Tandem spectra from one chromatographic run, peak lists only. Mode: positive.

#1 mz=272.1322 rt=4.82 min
163.076=999
131.049=657
103.054=118
74.728=22
144.658=20

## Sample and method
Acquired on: Q Exactive
Preparation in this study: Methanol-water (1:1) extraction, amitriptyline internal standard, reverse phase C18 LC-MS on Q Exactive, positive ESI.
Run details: medium: diluted BHI; time: 12 h; treatment: reference chemical mix; setting: anaerobic; run type: medium control; method: C18 reverse phase, positive ESI, Q Exactive; extract: methanol-water (1:1)
Title: Bacteroides thetaiotaomicron
Repository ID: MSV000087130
